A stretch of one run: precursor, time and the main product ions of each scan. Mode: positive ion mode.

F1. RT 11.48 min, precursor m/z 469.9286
[129.9871, 999] [130.9929, 471] [151.1285, 400] [156.9378, 567] [158.9674, 431] [172.1073, 496] [197.9741, 424] [199.0551, 368]
[200.9634, 416] [213.2404, 408] [226.9512, 679] [238.9171, 344] [265.9654, 448] [309.1781, 360] [334.3194, 360] [361.1957, 591]
[392.8495, 440] [466.8719, 431]

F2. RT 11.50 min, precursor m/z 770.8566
[108.0784, 63] [124.9995, 79] [150.1216, 71] [158.9646, 264] [164.0096, 98] [184.0731, 289] [226.9525, 999] [227.9500, 78]
[228.9532, 83] [294.9402, 190] [312.9514, 64] [362.9300, 438] [430.9189, 366] [476.8800, 73] [498.8927, 121] [605.5378, 63]
[709.5095, 65] [768.7300, 65]

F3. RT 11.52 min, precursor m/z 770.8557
[137.1103, 80] [150.1270, 71] [158.9668, 240] [164.0066, 71] [167.9861, 74] [184.0743, 363] [200.9465, 88] [226.9528, 999]
[227.9560, 143] [265.9645, 84] [270.9926, 76] [294.9397, 279] [311.0075, 79] [362.9276, 632] [430.9190, 467] [498.8920, 76]
[562.8035, 75] [629.5351, 84]

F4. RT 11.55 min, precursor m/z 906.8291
[158.9638, 335] [198.0931, 169] [216.9209, 153] [226.9532, 878] [228.9653, 187] [336.9300, 166] [362.9314, 999] [363.9294, 174]
[364.9272, 153] [412.8727, 187] [430.9153, 983] [472.9116, 145] [498.9109, 527] [499.9015, 190] [511.8996, 192] [566.8974, 314]
[566.9385, 185] [635.8865, 219]

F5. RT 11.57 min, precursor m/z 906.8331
[129.9835, 94] [158.9647, 102] [200.9521, 94] [226.9516, 428] [337.9427, 97] [362.9311, 317] [363.9356, 94] [430.9160, 999]
[431.9117, 94] [432.9257, 88] [498.9112, 384] [498.9958, 96] [566.8867, 132] [580.7632, 99] [679.3754, 88] [763.3075, 86]
[766.5818, 100] [904.7120, 83]

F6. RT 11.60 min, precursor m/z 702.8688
[129.9903, 43] [158.9652, 255] [185.0763, 46] [197.9727, 48] [224.9909, 42] [226.9530, 999] [227.9603, 90] [294.9401, 138]
[295.9547, 77] [298.9271, 41] [309.2796, 45] [313.2226, 48] [339.2910, 66] [362.9296, 218] [430.9183, 72] [498.8963, 44]
[563.4742, 42] [699.3515, 44]

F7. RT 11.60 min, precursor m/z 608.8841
[129.9903, 215] [134.9994, 182] [141.0533, 135] [158.9640, 126] [170.9604, 141] [200.9535, 999] [226.9502, 406] [251.1281, 135]
[265.9643, 449] [269.9530, 130] [283.3083, 126] [336.9283, 247] [357.0772, 173] [362.9491, 153] [380.9221, 137] [401.9705, 117]
[405.1369, 132] [471.3505, 123]

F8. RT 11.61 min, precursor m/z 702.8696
[158.9640, 155] [184.0740, 42] [221.0381, 41] [226.9523, 999] [227.9609, 73] [228.9607, 40] [229.7413, 41] [265.9719, 39]
[279.2695, 42] [294.9411, 205] [298.9237, 42] [339.2953, 65] [362.9269, 261] [430.9150, 109] [431.9159, 59] [465.2350, 44]
[502.8844, 48] [699.9569, 41]

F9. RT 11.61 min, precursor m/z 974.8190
[145.0019, 186] [226.9508, 543] [270.9774, 296] [294.9315, 190] [336.9373, 199] [362.9335, 331] [430.9180, 999] [432.9132, 170]
[498.9050, 787] [566.8951, 710] [570.8728, 180] [634.8684, 324] [702.8660, 247] [703.2200, 177] [765.7783, 180] [790.8907, 190]
[849.7521, 183] [956.7651, 183]

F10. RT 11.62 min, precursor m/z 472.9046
[129.9835, 225] [130.9906, 234] [132.9867, 204] [135.0050, 561] [157.0175, 208] [158.9610, 208] [165.9417, 200] [181.0828, 166]
[200.9535, 999] [201.9549, 174] [239.0894, 234] [270.9152, 170] [329.2443, 208] [397.1569, 225] [437.2346, 353] [470.4695, 183]
[471.2598, 264] [471.3317, 234]

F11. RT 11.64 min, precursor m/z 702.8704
[140.9611, 29] [158.9671, 75] [160.0320, 27] [160.0496, 26] [176.0644, 25] [184.0744, 55] [200.9524, 26] [226.9529, 999]
[228.9592, 50] [336.1268, 26] [362.9298, 165] [364.9295, 29] [430.9230, 55] [508.8557, 26] [635.4813, 25] [639.5113, 28]
[699.5621, 26] [700.5784, 26]

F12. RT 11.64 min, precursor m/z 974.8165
[151.1285, 178] [226.9567, 999] [294.9366, 204] [296.9999, 188] [309.1361, 201] [333.9557, 181] [362.9286, 570] [430.9178, 999]
[498.9059, 587] [500.9174, 185] [502.9067, 211] [532.3858, 188] [566.8953, 540] [634.8725, 237] [635.8577, 198] [635.8948, 198]
[702.8729, 224] [836.5762, 185]

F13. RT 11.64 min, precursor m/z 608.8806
[135.0038, 145] [158.9612, 438] [167.0587, 147] [200.9529, 999] [226.9564, 173] [265.9616, 124] [265.9860, 160] [269.9987, 143]
[270.9771, 379] [284.2974, 143] [304.9687, 111] [336.9301, 195] [368.8842, 104] [387.2171, 119] [409.1728, 111] [590.4193, 145]
[606.4805, 132] [606.8629, 126]

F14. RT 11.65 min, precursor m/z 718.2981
[158.9704, 460] [174.9597, 477] [184.0723, 999] [202.9602, 566] [216.9268, 628] [226.9519, 787] [242.9269, 592] [244.9814, 548]
[268.9402, 477] [270.9774, 557] [378.9139, 486] [379.9012, 583] [380.8988, 575] [383.0653, 530] [445.1059, 548] [488.8362, 477]
[553.2599, 495] [648.5536, 628]

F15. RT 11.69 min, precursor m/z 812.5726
[129.9857, 104] [147.0920, 66] [150.1282, 999] [151.1333, 126] [200.9558, 69] [226.9537, 210] [265.9656, 104] [270.9785, 87]
[332.9236, 71] [336.9312, 80] [404.9191, 275] [430.9113, 70] [431.9117, 80] [469.9205, 74] [472.9044, 70] [542.9378, 65]
[702.3350, 127] [810.5926, 76]

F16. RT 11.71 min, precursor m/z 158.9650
[146.0850, 999] [148.0833, 250]

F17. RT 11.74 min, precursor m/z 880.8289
[217.1040, 340] [226.9530, 999] [364.9386, 333] [430.9212, 327] [469.9158, 570] [472.9110, 512] [537.9135, 634] [542.9284, 512]
[566.9073, 506] [605.8924, 493] [608.8829, 954] [610.9199, 563] [673.9095, 461] [678.8879, 468] [743.3754, 493] [746.8849, 352]
[783.2693, 384] [812.8807, 359]

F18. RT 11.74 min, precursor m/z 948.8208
[218.9305, 345] [226.9543, 771] [228.9607, 314] [281.9265, 314] [474.9436, 327] [540.8890, 629] [573.2958, 314] [608.8666, 389]
[608.8976, 407] [628.8112, 327] [673.8952, 333] [676.8799, 999] [744.8528, 382] [744.9029, 345] [746.8974, 481] [803.3083, 327]
[838.7651, 333] [946.9471, 314]

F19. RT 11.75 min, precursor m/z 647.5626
[129.9884, 179] [200.9533, 270] [221.9770, 176] [226.9524, 535] [239.9645, 162] [242.9200, 233] [265.9628, 159] [276.9430, 179]
[282.3173, 339] [306.9495, 162] [348.9035, 157] [375.9384, 196] [377.0207, 171] [404.9232, 233] [510.2214, 176] [615.4088, 154]
[645.4922, 191] [647.5610, 999]

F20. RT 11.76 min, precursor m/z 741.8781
[135.0017, 202] [141.9909, 299] [158.9612, 393] [184.0768, 580] [185.0790, 266] [200.9530, 610] [226.9547, 980] [265.9645, 509]
[294.9421, 228] [333.9593, 213] [336.9294, 999] [362.9337, 292] [378.2699, 202] [381.3067, 266] [401.9433, 445] [402.0822, 240]
[490.8845, 247] [613.4503, 236]

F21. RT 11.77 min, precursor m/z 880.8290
[217.1081, 382] [226.9500, 999] [243.9359, 375] [265.9654, 396] [362.9255, 590] [401.9518, 603] [404.9206, 476] [430.9151, 389]
[472.9022, 919] [540.9007, 416] [605.9046, 496] [608.8835, 852] [676.8577, 684] [676.8930, 563] [741.9110, 355] [815.7032, 375]
[838.4769, 389] [876.7074, 389]

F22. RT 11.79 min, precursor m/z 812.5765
[135.1040, 103] [136.1309, 70] [141.9601, 67] [150.1285, 999] [151.1321, 160] [158.9636, 80] [184.0751, 145] [226.9533, 135]
[242.9259, 71] [265.9648, 85] [336.9326, 197] [362.9273, 170] [368.8880, 67] [401.9401, 115] [404.9178, 144] [469.9195, 95]
[472.9104, 84] [664.8823, 69]

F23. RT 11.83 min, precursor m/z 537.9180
[129.9893, 702] [158.9655, 359] [176.0776, 234] [200.9521, 999] [226.9463, 162] [254.2887, 231] [266.3031, 254] [266.9725, 208]
[267.0603, 188] [282.2842, 168] [282.3169, 297] [285.2647, 175] [299.9052, 178] [334.9821, 221] [402.1142, 181] [468.3050, 181]
[469.3349, 165] [506.8464, 195]

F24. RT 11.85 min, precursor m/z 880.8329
[135.0037, 358] [158.9648, 534] [200.9465, 346] [226.9521, 999] [265.9611, 426] [267.1709, 460] [270.9909, 352] [294.9490, 369]
[336.9244, 590] [362.9423, 358] [404.9118, 363] [430.9159, 380] [469.9259, 380] [472.8983, 346] [474.9482, 454] [570.8776, 352]
[677.7839, 352] [810.5878, 403]

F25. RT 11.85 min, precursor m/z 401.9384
[129.9895, 999] [130.9929, 280] [135.0764, 329] [136.1155, 390] [150.1246, 154] [158.9688, 165] [168.9755, 291] [183.0593, 241]
[197.9811, 203] [198.9568, 209] [200.9493, 126] [242.2881, 285] [283.2630, 428] [284.2672, 269] [286.1359, 181] [297.0994, 274]
[330.1875, 269] [341.2030, 258]

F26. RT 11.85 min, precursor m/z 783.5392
[150.1310, 295] [158.9688, 273] [186.0821, 246] [226.9510, 312] [236.9830, 260] [243.9390, 264] [253.0778, 260] [270.9783, 299]
[378.9204, 255] [389.2975, 264] [534.8495, 251] [534.8604, 334] [570.8728, 260] [647.5616, 999] [648.5699, 568] [672.0242, 312]
[676.8568, 260] [733.5648, 334]

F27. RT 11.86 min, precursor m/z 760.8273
[90.9716, 315] [135.0029, 326] [158.9638, 717] [184.0748, 315] [216.9238, 510] [226.9534, 999] [294.9285, 353] [333.9520, 348]
[350.0569, 337] [352.8998, 510] [354.8956, 331] [362.9236, 391] [380.9532, 310] [406.9335, 386] [420.9185, 310] [520.9676, 326]
[719.4996, 310] [757.5888, 326]

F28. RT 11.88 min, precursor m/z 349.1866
[149.0171, 263] [171.0593, 189] [181.0828, 273] [207.1008, 189] [219.8561, 210] [257.0700, 300] [277.1815, 179] [300.1534, 200]
[349.1846, 999]

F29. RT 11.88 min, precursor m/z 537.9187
[106.0357, 232] [129.9863, 999] [158.9617, 364] [162.9404, 184] [196.9827, 320] [197.9799, 416] [200.9554, 623] [226.9549, 631]
[230.9223, 344] [265.9595, 208] [266.9725, 200] [282.3189, 372] [286.3144, 196] [295.9376, 192] [297.3052, 256] [483.5221, 188]
[495.2684, 200] [506.8330, 184]

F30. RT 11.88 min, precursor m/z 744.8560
[184.0732, 223] [226.9516, 999] [242.9329, 220] [265.9653, 556] [268.9696, 194] [336.9257, 401] [363.9470, 197] [401.9381, 585]
[404.9172, 298] [430.9185, 210] [469.9264, 249] [472.8993, 288] [502.8889, 188] [540.8908, 333] [572.8717, 194] [608.8943, 310]
[609.8425, 291] [742.8166, 191]

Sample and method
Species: Homo sapiens
Instrument: maXis
Method: maXis qTOF, positive mode
Material: sputum
Extract: ethyl acetate then methanol
Clinical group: cystic fibrosis
Title: 4y longitudinal
Accession: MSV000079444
